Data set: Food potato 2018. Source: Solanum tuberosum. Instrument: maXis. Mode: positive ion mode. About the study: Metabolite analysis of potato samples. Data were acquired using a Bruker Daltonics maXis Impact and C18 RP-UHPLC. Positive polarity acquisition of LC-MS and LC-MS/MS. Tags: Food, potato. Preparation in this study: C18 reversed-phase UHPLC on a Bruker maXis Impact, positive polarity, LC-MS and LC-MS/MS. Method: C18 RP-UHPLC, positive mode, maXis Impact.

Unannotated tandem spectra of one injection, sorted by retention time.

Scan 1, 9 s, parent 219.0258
217.121; 57
200.124; 64
199.107; 208
181.095; 100
163.085; 63
151.086; 42
145.074; 49
139.086; 93
135.092; 222
134.083; 39
133.075; 61
123.089; 64
122.084; 171
121.076; 175
110.080; 55
109.076; 999
96.069; 48
95.060; 43

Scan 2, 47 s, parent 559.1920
206.099; 37
205.097; 274
189.073; 133
188.070; 999
159.091; 34
146.059; 126
144.080; 27

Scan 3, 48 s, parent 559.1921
206.100; 38
205.097; 253
189.073; 130
188.070; 999
159.091; 34
146.059; 125
144.079; 24

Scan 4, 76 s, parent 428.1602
426.231; 111
426.180; 70
411.154; 56
353.130; 48
313.199; 49
303.146; 48
299.122; 69
298.118; 55
233.058; 116
201.088; 50
190.075; 50
180.101; 84
155.064; 56
154.050; 124
153.047; 999
132.083; 47
121.073; 113

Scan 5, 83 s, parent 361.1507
359.169; 73
342.141; 35
300.142; 41
257.115; 40
237.124; 38
234.108; 48
233.110; 88
232.108; 999
217.094; 52
205.098; 50
165.103; 37
163.081; 103
163.037; 50
147.087; 40
146.070; 47
129.098; 40
105.033; 90
86.062; 37

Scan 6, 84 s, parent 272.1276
227.117; 228
215.080; 639
201.098; 91
186.091; 178
184.075; 364
170.078; 83
169.075; 999
166.073; 92
158.089; 60
156.080; 280
149.108; 82
146.060; 122
129.073; 78
125.047; 435
121.064; 153
120.068; 133
108.068; 69
95.058; 65

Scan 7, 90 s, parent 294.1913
294.187; 188
241.141; 104
237.157; 223
235.143; 632
235.108; 125
219.147; 151
217.132; 599
205.133; 118
199.123; 111
189.137; 294
188.124; 148
187.122; 999
176.128; 112
175.121; 114
163.122; 160
149.104; 93
147.091; 126
146.083; 165

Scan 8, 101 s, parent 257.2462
192.119; 91
191.117; 340
188.069; 365
181.098; 88
173.106; 125
170.058; 999
148.096; 93
147.090; 292
146.093; 56
145.073; 158
142.062; 242
136.096; 55
135.090; 239
134.084; 161
133.074; 53
132.066; 56
115.050; 53
107.057; 53

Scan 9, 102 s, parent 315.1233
313.211; 85
313.175; 60
229.138; 59
210.060; 43
187.123; 60
150.059; 60
149.105; 111
149.059; 999
144.075; 44
123.092; 63
106.036; 70
105.033; 307

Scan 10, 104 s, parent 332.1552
330.182; 62
330.147; 42
318.178; 41
288.132; 36
245.173; 48
245.127; 38
244.091; 29
205.095; 30
202.098; 43
187.086; 29
150.060; 147
149.059; 999
148.077; 36
133.076; 28
105.034; 168

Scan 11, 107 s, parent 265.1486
265.152; 27
222.112; 60
178.056; 114
177.054; 999
149.058; 224
146.032; 60
145.028; 851
134.036; 39
123.044; 159
117.034; 200
89.039; 31

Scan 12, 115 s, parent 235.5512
231.017; 152
189.103; 119
189.002; 81
185.013; 170
177.100; 90
170.996; 81
163.038; 999
161.108; 138
161.011; 171
147.093; 108
145.027; 249
143.000; 243
135.044; 482
133.076; 135
124.990; 135
121.074; 74
117.034; 219
89.039; 120

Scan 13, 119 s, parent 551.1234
447.080; 27
430.071; 24
429.070; 164
412.067; 24
411.060; 174
405.070; 46
393.049; 37
374.076; 40
273.026; 85
255.016; 29
249.025; 38
231.019; 29
195.111; 49
194.079; 36
164.042; 91
163.038; 999
145.027; 72
135.045; 78

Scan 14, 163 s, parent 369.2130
369.213; 417
310.196; 166
310.165; 340
309.190; 599
266.173; 308
255.132; 173
251.145; 164
250.142; 999
237.123; 208
232.131; 262
222.148; 376
220.135; 167
206.153; 262
204.138; 180
188.144; 131
163.040; 151
151.086; 139
136.075; 138

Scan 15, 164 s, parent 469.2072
469.207; 184
467.212; 173
466.218; 190
452.205; 139
409.183; 264
392.171; 94
310.213; 97
293.099; 190
289.166; 240
271.155; 213
247.155; 514
234.108; 102
230.130; 96
229.144; 98
222.111; 293
177.056; 114
163.038; 999
147.042; 425

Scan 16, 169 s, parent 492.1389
490.228; 62
489.214; 25
451.094; 24
427.087; 38
409.078; 39
391.035; 30
349.057; 33
294.104; 33
293.100; 213
148.048; 100
147.044; 999
119.048; 28
111.043; 47
83.050; 23

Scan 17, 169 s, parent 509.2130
509.208; 100
507.221; 85
506.250; 61
491.205; 38
473.212; 40
317.067; 44
293.099; 99
218.120; 83
217.118; 663
200.111; 59
199.107; 549
181.098; 70
148.044; 91
147.043; 999
130.085; 40
119.049; 74
111.043; 42
109.075; 136

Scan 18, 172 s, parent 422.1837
420.250; 118
420.218; 97
407.223; 80
225.088; 165
208.062; 208
181.095; 151
180.065; 135
179.079; 319
170.082; 79
166.049; 98
163.038; 105
148.047; 119
147.043; 999
138.055; 110
136.076; 115
127.039; 84
123.043; 84
119.048; 86

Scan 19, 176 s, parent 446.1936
446.196; 83
444.250; 94
444.211; 149
443.195; 105
426.169; 61
293.096; 64
234.110; 92
207.113; 86
164.045; 71
163.038; 999
157.096; 343
155.081; 166
148.043; 96
147.043; 829
145.027; 76
139.088; 100
137.069; 354
121.074; 71

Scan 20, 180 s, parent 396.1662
394.210; 57
378.152; 57
338.196; 57
278.145; 47
232.116; 236
230.131; 54
214.107; 185
196.096; 225
178.084; 106
163.125; 59
163.037; 108
150.094; 75
148.045; 84
147.043; 999
128.071; 95
119.050; 97
111.043; 63
98.061; 106

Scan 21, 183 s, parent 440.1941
438.230; 144
438.207; 129
437.222; 70
422.187; 78
323.142; 54
293.103; 159
280.122; 46
278.149; 49
268.091; 49
261.165; 52
240.121; 63
202.085; 46
196.097; 46
177.054; 70
148.047; 112
147.044; 999
130.085; 178
112.073; 80

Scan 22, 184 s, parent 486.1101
484.255; 86
484.211; 58
483.222; 51
349.058; 41
339.145; 40
321.068; 56
318.069; 243
317.065; 999
302.040; 48
295.048; 84
271.047; 48
257.033; 40
221.034; 51
203.022; 46
177.055; 57
165.104; 40
163.040; 48
147.043; 286

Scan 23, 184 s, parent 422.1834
420.209; 134
408.180; 68
361.140; 62
342.202; 67
311.141; 64
297.175; 83
293.098; 71
290.149; 73
242.117; 61
216.111; 61
214.096; 57
175.122; 105
166.082; 65
148.045; 104
147.044; 999
136.109; 91
130.085; 192
119.050; 59

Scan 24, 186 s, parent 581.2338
581.239; 21
317.067; 26
294.104; 36
293.101; 272
290.141; 55
289.139; 384
271.125; 33
217.096; 21
213.092; 23
148.046; 80
147.044; 999
119.050; 31
111.044; 47

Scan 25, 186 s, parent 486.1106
484.248; 87
484.206; 47
321.065; 106
318.067; 186
317.065; 999
302.042; 88
295.053; 37
277.035; 49
271.051; 45
257.035; 66
253.038; 60
221.032; 53
203.022; 57
195.111; 35
185.013; 41
177.052; 37
147.043; 277
127.037; 34

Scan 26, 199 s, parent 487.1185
485.229; 274
417.045; 80
349.064; 73
327.038; 72
301.074; 158
295.050; 81
293.101; 63
285.028; 85
257.031; 72
240.111; 74
199.142; 100
193.049; 64
177.055; 75
167.034; 66
148.047; 136
147.043; 999
127.038; 76
119.049; 89

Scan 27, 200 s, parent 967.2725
455.156; 31
323.108; 37
317.066; 86
294.104; 152
293.101; 999
275.089; 84
257.080; 40
231.101; 38
213.091; 46
185.044; 313
177.054; 27
169.048; 33
168.037; 32
167.033; 393
165.055; 25
148.047; 67
147.044; 757
141.053; 46

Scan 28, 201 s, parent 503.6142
501.267; 86
501.231; 62
359.171; 69
293.100; 102
259.011; 71
237.026; 61
211.145; 201
211.109; 161
194.103; 128
193.155; 80
193.135; 66
193.096; 418
177.054; 130
175.085; 115
167.032; 288
147.043; 999
119.049; 86
109.100; 63

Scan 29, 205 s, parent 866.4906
866.490; 999
317.066; 7
293.103; 5
147.042; 14

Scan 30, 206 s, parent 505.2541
505.255; 112
503.234; 64
502.265; 32
317.059; 41
293.098; 67
214.162; 164
213.159; 999
211.142; 50
195.147; 171
193.135; 74
193.095; 30
177.141; 37
177.057; 41
163.038; 35
148.047; 72
147.044; 774
119.047; 42
111.043; 44

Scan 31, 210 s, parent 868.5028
868.504; 999
866.488; 97
865.480; 10
850.490; 6
317.063; 6
293.104; 7
147.044; 12

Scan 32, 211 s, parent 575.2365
575.233; 408
573.317; 67
573.268; 84
559.379; 91
558.377; 140
293.101; 167
284.198; 311
284.144; 145
283.139; 999
266.135; 111
265.127; 686
248.100; 83
221.140; 87
177.052; 130
163.042; 64
148.046; 87
147.043; 667
112.087; 80

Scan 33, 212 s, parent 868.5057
868.506; 999
866.490; 63
147.043; 7

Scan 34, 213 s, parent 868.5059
868.506; 999
866.489; 21

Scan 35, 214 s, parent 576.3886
576.391; 999
574.376; 105
574.267; 54
558.380; 74
396.174; 30
293.109; 29
206.082; 30
177.055; 110
147.042; 97

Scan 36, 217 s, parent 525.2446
523.258; 67
492.254; 157
344.170; 77
303.143; 55
274.123; 58
273.122; 201
245.125; 56
209.092; 167
188.071; 105
181.097; 389
159.090; 56
147.041; 98
146.059; 180
137.077; 128
136.075; 999
130.065; 83
119.047; 62
70.066; 58

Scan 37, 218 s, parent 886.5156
886.516; 999
884.499; 568
883.488; 442
882.483; 249

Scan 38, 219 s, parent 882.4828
882.484; 999
880.464; 84
879.457; 71
878.457; 41
870.530; 9
496.187; 9
450.172; 8
428.317; 7
317.065; 5
293.101; 9
147.044; 8
136.076; 5

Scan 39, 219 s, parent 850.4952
850.495; 999

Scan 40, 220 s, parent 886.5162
886.515; 999
884.498; 270
883.489; 55
882.484; 39
871.525; 17
870.522; 36
724.461; 6
416.350; 10
398.343; 17
380.331; 10
253.195; 10
129.053; 6
126.128; 12

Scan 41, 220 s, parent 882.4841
882.485; 999
880.469; 232
879.457; 90
878.459; 56
870.518; 26
867.476; 21
866.486; 35
723.439; 30
496.192; 28
415.317; 31
378.316; 24
317.068; 34
293.103; 26
253.197; 71
159.090; 24
147.042; 104
129.057; 39
120.080; 24

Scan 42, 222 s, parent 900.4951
900.495; 999
898.476; 44
855.488; 14
854.486; 11
579.227; 14
577.370; 24
397.312; 13
293.104; 24
213.164; 13
148.050; 11
147.045; 51

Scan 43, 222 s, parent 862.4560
862.459; 999
860.436; 27
860.368; 9
860.305; 13
859.361; 13
680.273; 10
435.162; 15
317.068; 24
293.101; 28
148.048; 12
147.043; 38

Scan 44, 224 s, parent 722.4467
722.448; 999
720.435; 68
720.329; 18
147.045; 60

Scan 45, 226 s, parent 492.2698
400.353; 54
399.345; 325
398.341; 999
278.089; 78
260.076; 57
147.043; 96
137.059; 46
134.047; 66
127.038; 55

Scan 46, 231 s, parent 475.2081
399.336; 71
398.340; 229
396.320; 51
316.674; 45
293.102; 131
183.112; 247
177.057; 52
165.100; 87
148.046; 103
147.091; 49
147.044; 999
137.108; 49
120.053; 46
111.045; 50
98.981; 63

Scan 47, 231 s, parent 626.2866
624.033; 294
623.032; 999
622.028; 74
559.021; 39
542.010; 26
541.008; 137
540.008; 25
478.991; 37
477.993; 31
476.994; 29
456.994; 30
393.971; 24

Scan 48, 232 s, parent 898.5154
898.516; 999
896.495; 9
449.089; 22
317.066; 11
253.193; 8
147.046; 11

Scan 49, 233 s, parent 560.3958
560.395; 999
558.381; 193
398.346; 52
177.054; 22
147.044; 39

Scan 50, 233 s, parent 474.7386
444.737; 27
400.350; 38
399.345; 269
398.342; 999
396.329; 34
293.102; 77
225.017; 60
207.003; 39
181.096; 37
177.054; 28
163.087; 69
148.046; 42
147.043; 578
127.038; 483
119.050; 31
109.028; 41
99.045; 40
98.983; 79

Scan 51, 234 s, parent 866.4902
866.490; 999

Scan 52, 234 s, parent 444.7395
444.740; 85
400.350; 38
399.346; 287
398.342; 999
397.329; 64
396.326; 195
129.054; 42
85.029; 29

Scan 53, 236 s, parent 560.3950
560.395; 999
558.379; 101

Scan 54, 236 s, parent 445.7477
445.747; 316
400.348; 40
399.346; 297
398.342; 999
129.055; 43
85.029; 55

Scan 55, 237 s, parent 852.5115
852.513; 999
850.496; 115

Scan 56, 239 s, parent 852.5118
852.512; 999
850.495; 12

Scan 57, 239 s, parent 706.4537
706.453; 999
704.437; 68

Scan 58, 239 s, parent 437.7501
437.749; 322
400.351; 72
399.345; 260
398.342; 999
317.681; 56
129.053; 88
98.098; 43
85.028; 43

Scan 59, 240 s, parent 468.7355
440.353; 25
400.345; 43
399.345; 323
398.342; 999
318.185; 35
317.686; 37
308.680; 58
237.028; 63
227.032; 94
209.020; 123
164.996; 94
152.991; 57
151.015; 86
134.985; 27
129.054; 48
111.044; 144
98.984; 132
83.050; 60

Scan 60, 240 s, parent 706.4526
706.453; 999
704.438; 368
147.043; 7
